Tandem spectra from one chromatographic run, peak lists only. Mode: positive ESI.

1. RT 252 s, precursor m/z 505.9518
232.131:49 269.087:55 287.159:50 324.855:61 359.217:61 377.100:49 443.792:50 451.654:57 472.005:70 476.578:57 498.902:73 503.706:54 504.297:57 505.952:100

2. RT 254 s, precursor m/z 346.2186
88.073:13 99.078:14 102.052:11 116.012:12 116.070:11 136.941:12 170.213:11 174.079:12 230.140:19 235.119:14 240.080:12 250.856:11 286.194:11 346.221:100

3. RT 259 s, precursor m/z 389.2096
123.122:41 160.116:40 188.075:36 209.089:35 209.150:34 277.073:33 326.115:33 337.115:36 341.202:39 343.146:44 355.219:36 360.161:38 372.273:53 389.212:100

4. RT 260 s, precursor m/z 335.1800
101.061:21 105.067:18 141.085:18 157.165:17 205.079:19 237.113:17 266.073:19 292.094:18 299.812:17 317.174:17 319.294:19 333.118:18 333.167:18 335.179:100

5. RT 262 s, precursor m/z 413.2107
131.996:27 181.053:27 191.029:28 195.097:31 207.105:31 209.121:29 226.079:27 275.918:29 339.224:29 355.211:31 375.255:27 377.209:47 378.249:31 413.213:100

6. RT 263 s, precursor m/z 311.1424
116.066:48 163.117:52 166.071:51 167.106:48 175.051:60 197.140:57 205.128:48 233.194:49 236.078:52 254.263:74 255.127:52 270.091:48 293.225:48 309.159:100

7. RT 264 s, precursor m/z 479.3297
109.000:39 121.101:42 143.105:37 159.080:37 184.076:41 185.060:44 221.142:41 246.128:47 247.084:47 249.145:49 251.164:100 257.194:40 441.255:40 459.186:47

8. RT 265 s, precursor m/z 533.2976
99.080:74 125.057:71 139.111:74 153.092:71 192.048:71 251.159:82 304.844:75 350.936:100 354.191:75 379.132:72 411.161:79 422.175:96 517.364:68 521.769:76

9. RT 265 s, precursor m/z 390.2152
78.958:30 143.915:31 149.022:38 151.111:34 207.068:29 208.106:32 279.071:30 281.080:36 283.154:100 371.010:40 378.110:36 388.102:32 388.231:53 390.218:40

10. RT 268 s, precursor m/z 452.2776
112.990:88 149.080:77 174.104:68 179.071:68 197.095:93 232.854:83 241.074:82 279.165:100 285.270:77 285.815:73 323.214:70 353.230:82 406.180:70 413.238:78

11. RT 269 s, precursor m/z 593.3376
169.060:41 181.053:32 253.080:44 269.098:35 279.155:40 283.166:37 331.171:32 359.282:33 381.893:37 429.907:33 435.239:35 542.906:37 580.056:35 593.341:100

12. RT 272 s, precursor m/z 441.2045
77.100:25 134.103:21 194.075:19 201.054:20 233.075:21 233.178:23 261.106:100 262.123:24 275.059:19 377.227:26 411.766:26 415.100:22 425.311:34 438.249:23

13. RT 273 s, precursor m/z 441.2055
182.109:7 203.106:8 261.113:18 291.125:7 307.804:8 311.071:7 351.809:9 408.264:8 410.213:7 421.271:8 423.140:8 424.804:7 425.333:9 441.210:100

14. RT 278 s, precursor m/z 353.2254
112.957:15 129.069:23 165.123:15 209.078:19 210.098:16 221.148:25 259.113:15 261.148:17 281.070:21 298.067:22 317.224:15 346.184:19 351.246:22 353.228:100

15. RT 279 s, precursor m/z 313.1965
103.991:28 120.089:24 124.120:23 135.038:24 139.118:21 145.042:20 149.062:41 153.124:22 228.092:22 265.181:20 271.152:19 277.219:23 295.140:19 313.197:100

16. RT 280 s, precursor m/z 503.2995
145.063:69 189.099:61 196.037:70 205.162:74 223.129:71 262.117:64 278.088:64 291.189:66 300.211:63 344.231:79 367.106:73 449.221:73 501.258:100 503.302:80

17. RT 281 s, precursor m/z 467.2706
199.998:68 205.119:56 209.121:67 211.074:91 213.111:68 284.131:68 310.204:59 326.090:72 329.170:59 382.269:62 405.213:58 409.225:58 465.227:100 465.255:67

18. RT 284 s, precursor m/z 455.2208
159.040:6 245.124:5 261.103:6 284.225:6 299.788:7 307.107:5 307.847:5 313.185:5 336.232:5 430.778:7 436.173:5 452.270:8 452.874:6 455.225:100

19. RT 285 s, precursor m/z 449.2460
156.101:73 228.134:57 252.074:60 259.167:57 261.111:95 273.194:60 288.037:74 305.172:55 307.155:55 318.242:60 405.214:57 446.227:57 447.230:77 447.282:100

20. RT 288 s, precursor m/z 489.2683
151.116:37 227.089:31 227.126:100 231.138:34 233.142:32 245.142:66 297.116:32 380.175:32 405.238:38 453.264:32 466.272:44 470.657:38 471.253:52 487.290:33

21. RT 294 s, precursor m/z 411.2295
106.071:27 146.065:25 213.114:27 225.101:27 240.173:26 255.117:26 293.176:23 294.063:27 299.105:28 363.177:25 409.149:32 409.193:24 409.251:82 411.236:100

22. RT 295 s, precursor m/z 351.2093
176.148:18 219.186:24 233.111:26 238.097:27 247.131:21 251.168:22 277.136:25 308.077:21 311.136:21 313.071:29 332.185:19 333.182:20 349.192:38 351.211:100

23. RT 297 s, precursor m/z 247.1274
131.057:20 134.110:23 135.053:22 162.126:13 163.119:26 179.860:15 191.133:17 196.057:6 201.131:13 202.202:17 204.006:13 213.111:12 234.149:22 247.131:100

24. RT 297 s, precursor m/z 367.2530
164.158:10 207.980:10 226.219:10 287.194:10 306.183:9 316.047:8 317.897:9 319.186:9 328.802:11 331.213:10 353.240:10 365.134:40 365.231:13 367.256:100

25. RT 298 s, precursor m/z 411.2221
156.106:79 189.116:77 222.146:60 235.002:69 277.182:74 287.202:69 295.102:66 310.293:100 315.227:63 348.182:68 403.188:71 408.251:61 409.190:65 409.249:73

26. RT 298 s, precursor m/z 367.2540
97.028:16 147.046:17 185.065:16 207.131:17 209.157:17 210.095:22 237.039:17 276.140:17 291.071:17 333.173:16 334.187:17 365.136:100 365.267:21 367.257:53

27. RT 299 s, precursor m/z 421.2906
130.048:21 203.143:23 219.098:19 256.049:25 261.180:23 267.184:19 288.922:17 347.240:22 350.120:18 382.184:19 419.195:22 419.228:23 419.271:26 421.291:100

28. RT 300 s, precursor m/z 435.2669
101.031:14 129.866:17 187.099:15 237.113:14 245.011:14 289.227:14 399.238:18 403.277:17 417.282:14 432.245:15 433.203:16 433.251:17 433.262:19 435.268:100

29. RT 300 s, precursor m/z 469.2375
95.081:33 125.100:28 191.059:29 222.995:38 233.154:32 272.201:28 327.187:31 345.129:31 373.165:34 382.211:38 412.199:37 467.148:26 467.269:37 469.238:100

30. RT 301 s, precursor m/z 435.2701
95.093:36 245.135:31 247.175:31 265.174:32 269.130:30 299.067:33 331.040:35 351.021:30 415.226:67 418.262:29 420.242:29 433.202:46 433.250:44 435.267:100

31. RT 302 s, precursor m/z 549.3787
107.082:42 182.053:42 185.135:41 247.128:40 252.121:50 291.145:39 307.155:40 338.252:41 383.231:46 469.409:50 493.705:39 516.309:51 547.287:69 549.387:100

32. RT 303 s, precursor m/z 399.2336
101.059:67 130.959:59 157.015:59 211.100:69 227.055:73 227.126:100 231.095:59 267.116:67 286.097:78 292.080:68 334.165:59 371.194:87 391.729:71 397.728:81

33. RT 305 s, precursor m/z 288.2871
106.087:9 143.066:9 150.883:8 151.006:7 161.139:11 213.207:7 227.163:6 240.113:9 241.237:6 263.013:7 268.226:5 271.184:6 276.874:6 288.290:100

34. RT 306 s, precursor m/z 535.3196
104.106:27 147.108:30 184.073:41 205.995:26 258.814:27 341.191:30 375.208:28 391.209:28 491.311:28 500.343:28 518.321:37 533.307:100 533.366:28 535.323:96

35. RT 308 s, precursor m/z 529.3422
143.117:59 169.111:74 227.128:64 275.119:62 305.212:64 371.245:64 449.366:73 470.247:67 488.088:60 500.585:91 510.286:58 511.127:60 527.334:100 529.342:58

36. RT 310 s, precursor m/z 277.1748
105.938:36 139.107:47 151.077:37 201.987:36 211.204:41 220.060:53 230.004:38 230.225:39 253.882:48 257.124:44 257.252:36 262.185:49 275.089:50 277.176:100

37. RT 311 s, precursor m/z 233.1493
105.037:19 135.052:17 141.055:14 173.008:16 173.960:15 175.051:14 178.201:18 180.066:15 199.118:19 203.180:17 209.069:21 217.131:17 231.180:17 233.150:100

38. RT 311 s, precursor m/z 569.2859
95.097:45 160.118:32 165.090:35 181.122:31 225.146:30 250.119:37 309.182:33 331.192:30 372.146:34 439.225:32 523.179:37 567.240:39 567.328:30 569.294:100

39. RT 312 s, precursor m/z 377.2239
90.878:49 133.098:53 200.823:51 245.179:47 319.186:44 322.384:44 331.928:49 338.198:48 368.675:60 374.207:51 374.261:61 375.166:52 375.206:100 375.255:76

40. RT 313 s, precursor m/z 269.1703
109.098:62 136.032:58 151.109:66 159.195:100 160.991:57 177.053:55 197.126:69 199.081:94 219.110:68 223.128:58 224.126:57 225.158:57 235.177:62 267.157:95

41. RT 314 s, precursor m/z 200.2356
116.977:15 121.063:18 123.120:14 125.093:5 135.050:18 137.966:7 142.974:16 155.111:17 156.134:7 158.959:15 161.041:14 181.045:14 183.140:14 200.237:100

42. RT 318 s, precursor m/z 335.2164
99.050:6 141.912:7 151.033:6 205.105:8 225.092:7 234.195:6 238.777:6 265.184:6 293.190:7 297.236:6 300.329:6 317.206:8 333.202:12 335.220:100

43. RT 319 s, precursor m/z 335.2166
179.092:5 208.034:6 210.184:8 223.158:6 242.088:6 245.145:6 265.116:6 269.131:5 272.076:6 314.390:6 317.294:7 333.164:14 333.200:17 335.218:100

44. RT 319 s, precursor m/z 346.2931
104.880:11 157.063:9 161.097:8 165.018:9 227.199:47 228.206:11 229.124:10 241.238:9 242.224:8 257.002:10 257.251:9 307.127:11 316.153:8 346.295:100

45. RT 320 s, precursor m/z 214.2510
89.992:11 154.962:8 174.009:30 188.184:31 189.938:11 197.025:25 212.201:31 214.252:100

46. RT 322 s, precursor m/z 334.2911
141.850:29 152.069:26 183.107:31 205.085:25 247.168:31 279.124:25 299.171:33 301.188:28 306.148:24 316.283:25 319.083:33 332.163:29 332.664:32 334.290:100

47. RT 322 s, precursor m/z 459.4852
138.982:10 172.153:12 189.007:10 217.076:9 229.281:10 230.080:10 230.248:100 231.254:33 283.183:11 363.185:15 383.173:10 457.281:10 457.954:10 459.483:40

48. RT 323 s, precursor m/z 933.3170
157.065:41 185.079:36 367.255:36 405.142:39 431.179:34 440.302:39 492.071:33 557.317:34 565.234:33 619.133:39 816.170:44 819.084:38 929.499:43 933.330:100

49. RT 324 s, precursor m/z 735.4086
77.081:12 254.993:9 260.152:10 293.954:9 335.181:11 365.145:10 366.222:9 449.212:11 541.039:10 592.312:11 616.886:12 732.287:10 732.643:10 735.414:100

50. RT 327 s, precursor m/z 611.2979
167.067:10 238.104:10 245.148:10 285.135:10 306.197:10 320.169:10 321.146:10 409.286:10 437.217:14 454.243:13 504.126:12 608.786:10 609.328:14 611.297:100

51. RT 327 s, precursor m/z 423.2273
92.108:21 207.128:30 225.054:20 247.134:22 293.143:25 321.160:23 344.114:23 375.718:24 378.284:25 407.274:22 420.237:23 420.839:21 421.251:37 423.225:100

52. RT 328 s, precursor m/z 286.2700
141.067:27 143.064:21 163.074:39 167.099:25 190.026:26 207.131:22 225.114:30 229.209:23 233.188:21 239.199:35 268.266:100 269.265:75 284.290:43 284.313:27

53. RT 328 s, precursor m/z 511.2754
111.078:23 191.142:19 227.164:18 239.165:21 269.170:17 352.254:18 353.151:19 387.221:18 501.797:20 505.303:18 509.289:33 509.308:47 509.760:18 511.280:100

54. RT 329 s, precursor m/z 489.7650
127.071:58 150.178:59 217.082:57 247.175:62 255.881:59 312.245:62 327.210:57 428.691:66 434.218:66 468.764:65 478.793:66 487.254:94 487.317:100 489.771:67

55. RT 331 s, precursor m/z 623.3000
146.106:29 215.119:28 229.127:24 279.830:24 294.194:33 305.164:27 466.203:26 510.191:28 513.325:24 563.178:32 614.057:28 621.334:27 621.417:33 623.304:100

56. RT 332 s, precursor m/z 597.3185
107.091:10 125.101:12 150.095:10 233.182:11 252.198:11 257.089:10 384.168:11 409.217:23 442.247:10 455.173:13 510.007:12 531.365:13 595.348:15 597.322:100

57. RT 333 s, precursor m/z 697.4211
209.003:39 297.048:52 337.269:35 341.221:35 356.364:36 377.271:35 496.678:34 539.355:44 541.257:45 634.270:46 656.063:37 657.185:34 682.799:35 697.426:100

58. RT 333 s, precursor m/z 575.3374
125.096:25 227.126:42 245.140:27 369.227:57 387.241:100 388.247:33 399.238:22 415.227:38 416.236:30 539.321:63 557.335:63 558.336:26 559.330:21 575.335:28

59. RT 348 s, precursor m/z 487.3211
111.038:23 149.136:20 175.104:21 197.118:25 234.844:22 291.197:26 311.127:24 312.122:21 449.792:21 469.337:27 482.379:22 484.283:26 485.045:22 487.323:100

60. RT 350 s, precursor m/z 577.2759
107.091:18 142.934:42 151.016:21 165.945:21 171.123:28 251.140:22 308.161:19 311.127:100 311.183:19 312.124:26 329.138:19 337.103:41 369.272:20 475.314:20

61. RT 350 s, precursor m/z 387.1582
105.073:40 154.930:38 158.967:38 210.890:40 245.226:38 305.110:100 323.125:62 323.221:55 324.120:56 326.123:40 341.139:41 341.144:98 342.142:40 377.153:42

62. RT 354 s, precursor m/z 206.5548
115.965:94 153.926:67 161.135:81 163.111:100 178.116:96 186.954:81

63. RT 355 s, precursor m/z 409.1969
90.867:21 135.054:28 150.073:21 152.111:29 155.079:26 175.114:24 235.137:19 238.952:19 254.876:18 310.250:20 316.051:18 343.127:23 391.206:17 409.197:100

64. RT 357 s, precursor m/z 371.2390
127.123:47 149.034:43 152.035:38 171.102:65 189.111:53 202.047:45 227.141:43 255.227:100 268.248:41 272.109:38 337.245:38 350.165:56 355.231:67 363.910:60

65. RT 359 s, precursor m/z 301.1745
95.085:23 96.130:23 102.064:23 141.126:23 184.162:20 217.120:24 241.293:23 243.897:22 261.081:22 266.283:20 284.291:84 285.295:32 299.296:21 301.178:100

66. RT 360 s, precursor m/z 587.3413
200.172:37 217.114:32 227.123:32 229.139:34 250.154:34 319.226:34 337.096:36 362.177:34 380.960:35 399.237:100 400.249:33 524.742:37 570.334:53 571.340:38

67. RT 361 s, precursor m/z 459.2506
205.131:16 258.287:16 284.286:16 339.109:17 355.126:19 396.162:21 397.181:15 402.737:15 433.173:15 434.292:16 439.079:16 456.773:29 457.222:21 459.256:100

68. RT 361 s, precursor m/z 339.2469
133.942:16 137.062:11 182.182:14 199.185:11 213.071:13 224.019:11 300.162:11 303.195:12 317.167:25 326.180:12 337.101:100 337.167:13 337.225:19 337.258:11

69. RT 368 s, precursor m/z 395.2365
125.064:18 182.091:19 210.800:16 230.116:14 245.077:17 254.136:14 258.022:16 278.759:18 293.211:14 326.148:14 337.138:18 393.217:15 393.271:17 395.240:100

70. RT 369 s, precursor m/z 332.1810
119.048:11 149.063:11 152.192:8 194.125:8 212.139:11 216.100:7 235.852:12 239.232:11 296.324:8 312.048:9 312.860:10 313.280:9 316.193:7 332.185:100

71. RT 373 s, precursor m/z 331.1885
105.030:22 116.062:24 121.000:24 135.121:41 149.058:49 184.175:24 232.131:24 251.237:23 253.215:100 254.211:39 259.244:22 313.179:75 315.192:24 331.186:88

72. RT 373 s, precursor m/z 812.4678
223.135:8 227.200:11 708.027:8 729.859:8 746.440:20 746.957:8 747.401:8 788.438:8 809.437:8 809.509:8 809.835:9 810.001:18 810.493:26 812.472:100

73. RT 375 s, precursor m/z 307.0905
99.082:34 153.090:24 163.069:47 169.057:25 222.108:32 243.077:27 249.188:24 261.180:31 274.087:20 282.885:25 290.220:21 291.211:29 305.306:28 307.094:100

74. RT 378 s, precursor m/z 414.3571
153.129:46 185.091:100 189.149:43 211.201:48 263.197:46 295.259:75 318.202:42 326.208:45 355.702:41 370.148:52 375.682:41 379.155:45 395.377:45 414.359:71

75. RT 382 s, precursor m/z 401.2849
110.039:21 145.047:17 163.144:18 190.166:22 225.021:23 270.241:19 283.264:50 295.081:18 341.279:18 350.690:18 366.188:18 390.218:23 399.204:22 401.283:100

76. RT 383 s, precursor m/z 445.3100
85.013:29 97.065:30 105.037:35 205.079:25 211.111:28 237.244:31 283.256:32 359.281:35 380.117:25 381.111:26 429.296:26 442.732:29 443.368:28 445.311:100

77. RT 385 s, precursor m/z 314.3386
105.030:27 130.082:22 135.043:32 136.046:50 149.060:22 155.150:33 173.016:22 200.155:25 209.959:29 238.903:20 273.201:37 297.263:32 312.238:27 314.334:100

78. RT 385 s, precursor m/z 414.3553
88.002:23 203.770:22 250.090:24 257.286:24 295.297:24 296.272:28 299.068:23 371.158:43 372.150:22 376.285:22 402.382:25 412.267:26 412.748:22 414.358:100

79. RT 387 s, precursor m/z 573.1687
105.031:10 119.046:9 149.017:8 165.128:8 181.018:9 193.044:14 245.164:12 262.159:8 278.188:8 297.044:8 352.097:8 446.779:9 461.244:8 573.174:100

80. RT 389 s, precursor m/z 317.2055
149.063:82 266.131:24 314.365:22 315.153:34 315.354:31 317.209:100

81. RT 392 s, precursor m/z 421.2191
118.064:5 123.082:4 202.188:5 213.170:5 281.911:5 315.888:4 327.000:4 341.265:100 341.328:5 342.268:23 343.295:4 363.133:4 365.143:4 387.294:4

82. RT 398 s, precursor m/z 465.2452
137.973:9 149.873:9 222.019:9 227.199:13 283.166:9 323.848:9 384.363:10 385.292:100 401.175:9 412.268:12 440.161:9 442.222:9 443.193:9 458.176:12

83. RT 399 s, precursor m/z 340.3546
84.888:10 105.032:33 116.111:11 152.143:10 163.077:49 227.145:9 251.231:10 254.840:10 299.167:10 325.016:12 325.271:12 325.343:12 338.110:11 340.354:100

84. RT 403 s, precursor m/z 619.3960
269.139:13 307.151:15 318.159:16 324.148:16 346.164:15 436.234:14 448.234:14 456.365:17 461.320:15 545.165:16 563.903:17 616.795:17 617.368:16 619.402:100

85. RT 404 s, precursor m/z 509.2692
129.048:6 221.994:5 227.195:16 236.169:6 261.141:5 341.709:7 429.316:100 429.381:5 430.320:44 473.370:5 492.325:5 493.369:5 507.302:18 507.379:6

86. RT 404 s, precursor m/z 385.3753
126.094:6 207.217:5 218.279:6 244.055:6 283.265:10 295.351:6 297.304:7 324.324:60 325.329:18 326.036:5 352.851:6 357.085:6 383.203:19 385.378:100

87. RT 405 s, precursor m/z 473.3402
137.097:5 179.900:5 181.104:5 193.106:5 209.060:8 223.004:6 243.173:7 264.160:6 317.163:6 339.128:6 427.742:8 439.346:6 465.060:7 473.346:100

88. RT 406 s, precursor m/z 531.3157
133.085:55 142.947:28 143.126:38 146.108:27 187.028:24 259.164:27 283.173:43 301.270:26 426.184:26 426.320:27 451.365:100 452.363:56 497.814:34 529.350:28

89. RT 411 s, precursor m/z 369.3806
133.066:8 135.045:13 223.203:7 289.965:6 299.743:6 321.160:7 324.332:9 325.336:10 326.202:7 327.202:8 338.191:7 367.215:6 367.278:6 369.381:100

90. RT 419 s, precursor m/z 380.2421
199.132:10 254.142:9 257.254:7 296.783:8 297.182:8 301.226:7 333.725:9 341.218:16 359.153:8 359.225:17 359.738:10 378.237:12 378.318:13 380.246:100

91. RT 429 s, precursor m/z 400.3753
105.077:7 206.195:7 272.096:10 281.240:8 307.805:7 311.295:38 311.363:8 312.299:8 325.186:8 333.729:8 351.164:8 358.806:7 359.217:7 400.380:100

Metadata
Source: Homo sapiens
Instrument: maXis
Run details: extract: ethanol-water (1:1); method: electrospray ionization (positive), C18 reverse phase, maXis Impact; material: skin swab; clinical group: healthy
Title: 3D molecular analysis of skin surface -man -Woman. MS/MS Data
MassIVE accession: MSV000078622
